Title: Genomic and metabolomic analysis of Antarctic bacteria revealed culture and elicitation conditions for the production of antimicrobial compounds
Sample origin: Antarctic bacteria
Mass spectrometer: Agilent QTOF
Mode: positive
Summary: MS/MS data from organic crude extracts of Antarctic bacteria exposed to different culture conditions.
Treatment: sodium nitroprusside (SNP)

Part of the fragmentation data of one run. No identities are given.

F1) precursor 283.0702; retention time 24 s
m/z|Relative intensity
168.0021|48
180.9433|57
192.0384|185
194.9902|64
211.9966|70
218.1330|70
219.0629|999
220.0641|83
221.0702|65

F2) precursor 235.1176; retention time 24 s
m/z|Relative intensity
70.0568|393
82.0361|69
95.0514|92
98.0475|50
110.0614|999
111.0635|67
113.0697|67
120.0434|67
121.0664|154
122.0581|83
138.0612|97
147.0931|68
149.0601|55
162.0951|40
166.0489|61
173.0915|111
191.0862|111
202.0935|58
202.1225|42
207.1178|90
216.9539|44
217.0920|116

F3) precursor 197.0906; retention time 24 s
m/z|Relative intensity
80.0373|568
84.0326|274
86.0505|999
123.0385|328
128.0942|161
139.0051|282
141.0567|478
142.0588|262
169.0833|543
170.0845|161
180.1096|213

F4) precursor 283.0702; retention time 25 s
m/z|Relative intensity
71.0813|407
97.0936|162
110.0646|315
123.0721|222
136.0586|279
137.0571|999
160.0330|76
166.0513|126
212.0041|82
212.1040|144
219.0615|316
224.1189|67
228.0181|41
241.0224|83
241.1407|514
257.1356|392
265.0248|293
265.1646|121
268.1004|86
268.1639|180

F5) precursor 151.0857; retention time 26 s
m/z|Relative intensity
56.0448|276
58.0223|145
70.0586|999
71.0649|67
80.0428|339
82.0614|152
83.0515|74
84.0354|194
85.0331|50
91.0477|95
95.0008|293
97.0568|270
103.9020|118
107.0247|54
109.0314|189
110.0261|147
110.0506|88
113.0637|73
123.0514|67
123.0859|43
124.0279|127
126.0654|186
127.0778|334
134.0568|93
135.0280|409
135.0840|174
136.0111|116

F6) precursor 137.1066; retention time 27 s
m/z|Relative intensity
51.9351|154
55.0480|237
68.0410|287
74.0895|86
95.0559|131
96.0692|999
110.0502|75

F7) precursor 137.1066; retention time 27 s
m/z|Relative intensity
55.0505|90
69.0395|470
81.0471|232
81.0561|63
82.0326|288
94.0571|165
95.0532|761
96.0606|999
109.0702|186
122.0785|381

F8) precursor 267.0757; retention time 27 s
m/z|Relative intensity
176.0437|261
176.9784|258
203.0448|134
203.0684|999
205.0825|98
225.0193|196

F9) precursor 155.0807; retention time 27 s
m/z|Relative intensity
55.0132|44
61.0038|66
70.0573|999
70.9741|83
71.0441|108
71.0602|201
82.0612|59
85.0357|167
127.0767|97

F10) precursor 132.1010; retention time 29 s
m/z|Relative intensity
52.0155|158
55.0134|53
55.0500|141
56.0454|90
57.0313|223
58.0623|916
59.0697|999
60.0759|134
65.0108|56
67.0366|128
68.0499|51
73.0240|239
79.0478|82
80.0189|248
80.0444|367
81.0312|59
92.0480|97
92.8950|169
93.0502|86
94.0608|57
96.0630|115
104.0440|65
106.0491|44
106.0623|207
107.0523|81
108.0785|71
117.0503|72
119.0412|40
120.0611|103

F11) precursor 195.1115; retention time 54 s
m/z|Relative intensity
58.0631|154
59.0703|76
69.0667|136
70.0622|999
71.0657|126
72.0775|54
73.0374|60
83.0418|54
84.0416|174
85.0401|75
86.0940|142
95.0426|57
96.0392|118
97.0569|52
98.0560|562
99.0139|64
99.0588|119
100.0196|55
100.0697|69
101.0664|52
110.0212|94
113.0291|66
113.0637|49
113.1043|286
123.9752|64
124.0934|57
124.1116|154
130.0593|49
141.0992|106
141.1346|84
147.0845|58
149.1024|83
150.0874|49
153.0608|48
169.0761|75
169.1285|227

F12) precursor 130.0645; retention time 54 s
m/z|Relative intensity
51.0176|86
58.0618|177
59.0693|325
60.0786|102
71.0670|42
73.0235|122
75.0155|21
77.0342|398
84.0358|45
90.0443|75
101.0331|25
103.0510|297
104.0446|28
117.0523|50
128.0098|27
128.0439|67
130.0615|999

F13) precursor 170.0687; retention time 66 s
m/z|Relative intensity
58.0522|140
69.0468|444
73.0246|111
86.0479|999
91.0393|179
97.0220|231
98.0326|193
102.0785|46
113.0449|81
114.0210|118
124.0470|89
126.0250|573
126.0731|136
137.0431|251
144.0629|49
153.0601|55

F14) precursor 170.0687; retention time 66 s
m/z|Relative intensity
57.0099|200
58.0512|281
59.0532|85
68.0364|175
69.0456|151
71.0318|51
71.9413|46
84.0687|70
86.0469|999
97.0176|177
98.0363|242
112.0243|77
114.0732|80
116.0400|113
126.0264|247
127.0284|69
130.0514|161
141.0499|191
143.0287|95
144.0252|53
153.0540|214

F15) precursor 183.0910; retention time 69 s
m/z|Relative intensity
55.0518|231
57.0614|162
70.0571|743
72.0729|76
82.0561|93
83.0417|281
84.0360|134
85.0416|114
105.0624|211
110.0516|101
115.0425|999
127.0798|581
135.0873|50
138.1190|849
141.9917|115
142.0599|176
154.0566|300
155.1091|233
155.1486|95
165.0040|85
166.0583|126
167.0491|143
168.0531|577

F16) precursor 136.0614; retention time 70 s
m/z|Relative intensity
69.0526|80
81.0544|80
81.9350|70
91.0500|211
94.0581|37
95.0676|76
95.0803|44
97.0603|75
109.0686|62
109.0816|78
119.0398|206
119.0834|81
121.0616|47
123.1055|54
136.0589|999

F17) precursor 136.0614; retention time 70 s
m/z|Relative intensity
53.0365|141
55.0350|197
63.0173|46
65.0125|408
67.0500|883
68.0454|194
70.0631|101
78.0319|127
81.0480|129
82.0646|288
91.0510|999
92.0476|166
93.0695|50
94.0348|90
94.0633|209
95.0725|281
96.0743|342
106.0272|90
106.1044|59
107.0613|246
108.0370|123
108.0746|552
109.0842|929
110.0507|394
110.0853|501
110.1058|53
119.0339|431
119.0826|53
136.0574|631

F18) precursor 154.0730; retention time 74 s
m/z|Relative intensity
70.0623|471
71.0631|34
72.0743|25
82.0617|24
84.9507|38
98.0445|32
112.0218|130
126.0747|92
137.0656|38
138.1260|86
154.0706|999

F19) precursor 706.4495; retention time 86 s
m/z|Relative intensity
706.4559|999

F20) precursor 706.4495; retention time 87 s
m/z|Relative intensity
393.1397|12
706.4536|999

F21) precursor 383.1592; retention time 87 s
m/z|Relative intensity
135.9492|19
207.1436|11
263.0760|6
365.1694|11
383.1613|999

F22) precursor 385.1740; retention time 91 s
m/z|Relative intensity
111.0470|276
113.0340|513
115.0447|506
140.0300|621
174.0768|331
186.9867|424
251.0501|999
368.2346|230
371.1371|277

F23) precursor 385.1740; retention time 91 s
m/z|Relative intensity
67.0232|279
97.0357|719
109.0439|377
113.0235|111
132.0689|152
138.0301|238
139.0002|334
176.0730|304
182.0177|785
200.0806|357
216.0942|217
227.1039|559
255.0802|468
257.0701|475
270.0180|999
283.0707|463
288.1250|201
336.2619|275
338.0240|85

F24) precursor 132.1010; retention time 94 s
m/z|Relative intensity
53.0363|32
54.9748|8
58.0629|48
59.0714|63
73.0262|143
77.0366|23
104.8767|26
105.0641|10
106.0593|20
107.0467|72
107.0848|25
117.0748|17
117.1231|7
118.0726|31
132.0996|999

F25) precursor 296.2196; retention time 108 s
m/z|Relative intensity
81.0680|478
82.0673|225
84.0788|579
93.0661|144
109.0612|189
109.1002|195
110.0954|152
119.0819|457
121.0624|307
130.1168|156
131.0512|364
132.0501|199
133.0966|176
135.0460|178
140.0755|245
152.0646|256
154.1358|169
164.0757|121
169.0935|126
170.0905|180
181.0448|275
191.1136|114
205.1834|226
215.1794|110
225.1550|271
233.1871|285
236.2052|127
250.2111|327
251.2128|188
261.1919|221
265.1534|117
267.1921|206
278.0948|114
278.2069|865
279.2089|253
296.2217|999

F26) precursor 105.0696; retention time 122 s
m/z|Relative intensity
50.9841|41
52.0250|28
53.0387|55
67.0343|47
67.0487|37
77.0354|497
78.0370|139
79.0500|354
80.0468|62
91.0497|54
93.0678|97
103.0513|95
105.0656|999

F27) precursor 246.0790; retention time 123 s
m/z|Relative intensity
57.0658|204
77.0354|740
81.0673|193
90.0302|999
92.0509|151
93.0664|170
94.0590|344
96.0418|144
98.9162|154
109.0605|144
111.0781|143
113.8754|219
117.0426|558
119.0560|318
121.0861|194
125.0048|235
130.0641|341
131.0422|140
142.0666|324
144.0530|493
146.0928|235
149.9970|147
161.1084|374
162.0918|231
171.0672|349
172.0678|183
173.0813|490
174.1248|230
176.1147|343
183.0600|140
191.1435|185
192.1432|142
198.0714|378
201.1229|239
217.0280|141
219.0993|184

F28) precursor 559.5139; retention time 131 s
m/z|Relative intensity
91.0738|19
101.9694|6
130.0865|6
139.0577|15
179.0965|10
185.1388|6
241.0675|13
242.2795|11
254.1298|12
269.1790|11
275.1685|6
329.1434|8
418.2463|7
430.2686|7
473.3193|6
500.2591|7
516.1436|15
541.2869|5
541.3253|14
543.2960|13
559.5156|999

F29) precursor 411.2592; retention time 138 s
m/z|Relative intensity
83.0512|398
112.0759|226
118.0295|186
129.1001|188
137.0133|154
137.0956|127
145.1021|162
183.1171|57
185.1304|43
202.1594|139
234.8160|95
235.1287|151
312.1361|194
353.2773|111
380.0542|191
411.2635|999

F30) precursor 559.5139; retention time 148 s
m/z|Relative intensity
113.0647|11
444.1559|9
497.8809|27
556.1705|7
559.5149|999

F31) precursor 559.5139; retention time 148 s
m/z|Relative intensity
134.0969|12
140.0638|6
251.2336|24
256.1125|9
296.0505|6
445.3070|10
503.3454|16
513.8617|11
559.5170|999

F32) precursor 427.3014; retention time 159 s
m/z|Relative intensity
57.0702|999
64.9752|467
83.0456|345
149.1053|115
177.0528|272
243.7805|381
271.0544|75
384.2925|247
412.2632|43

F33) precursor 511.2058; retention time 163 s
m/z|Relative intensity
69.0755|46
123.1179|34
151.0753|50
175.1440|90
197.1609|23
217.0493|81
226.9516|22
227.1701|50
256.2564|67
327.2386|39
329.2563|58
361.1839|41
431.3131|24
476.3228|125
477.3799|63
494.3683|91
508.7633|35
511.2116|999

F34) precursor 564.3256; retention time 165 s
m/z|Relative intensity
193.0821|304
238.2202|187
255.1199|130
271.1001|219
272.7207|220
272.7597|110
275.2237|102
282.8424|118
295.2710|215
307.1800|278
324.2770|43
333.1949|303
430.9062|86
437.3613|126
460.2299|162
473.3094|113
505.2776|300
533.4068|192
534.3554|69
545.8707|80
548.5580|158
564.3275|999

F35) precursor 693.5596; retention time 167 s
m/z|Relative intensity
154.1078|6
405.2867|7
677.2817|7
690.2200|5
691.1777|6
693.5643|999

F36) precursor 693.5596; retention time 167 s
m/z|Relative intensity
81.0320|19
241.8628|6
259.1204|6
265.1386|8
293.0709|7
314.1258|15
369.2527|7
437.2398|6
461.1476|8
519.3554|7
519.3867|5
552.5154|5
567.1863|6
665.3882|5
665.6783|13
693.5617|999

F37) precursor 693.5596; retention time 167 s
m/z|Relative intensity
59.0467|23
95.0830|39
96.0889|8
119.0544|14
123.0019|28
179.1018|20
191.1029|12
230.1569|11
265.0987|10
311.2823|9
336.2076|15
343.1083|16
344.2172|8
349.2784|15
364.1672|7
373.2420|19
399.2808|8
404.3059|7
419.2506|9
423.1252|7
427.3046|12
482.3339|11
523.6442|10
533.2957|9
557.3050|7
565.2692|8
601.1025|17
623.3560|9
633.4397|12
637.4153|11
637.4516|15
642.4486|12
657.3811|7
665.9292|15
669.4038|10
693.5630|999

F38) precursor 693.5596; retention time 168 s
m/z|Relative intensity
67.0542|9
89.0619|7
192.1105|10
253.1377|15
307.1771|7
333.2148|8
341.0045|8
352.7635|7
447.2585|6
521.2755|8
523.3741|6
542.4286|13
552.4865|7
561.4357|6
577.4332|9
607.4183|8
691.3643|7
691.4553|6
693.5648|999

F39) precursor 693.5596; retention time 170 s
m/z|Relative intensity
263.2636|6
395.3104|7
566.3282|8
576.0147|9
667.4921|18
689.3931|6
693.5643|999

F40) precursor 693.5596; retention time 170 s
m/z|Relative intensity
131.0781|16
133.0848|5
134.1080|18
149.0826|10
258.1238|10
284.3229|5
318.2191|9
350.2227|35
377.2480|8
379.1577|7
382.1057|5
409.2845|13
440.2654|12
441.7976|7
461.3389|8
473.2856|10
485.2918|12
509.3729|8
557.3185|11
603.3578|13
646.4707|6
685.2501|7
690.0831|8
692.0557|14
693.5612|999
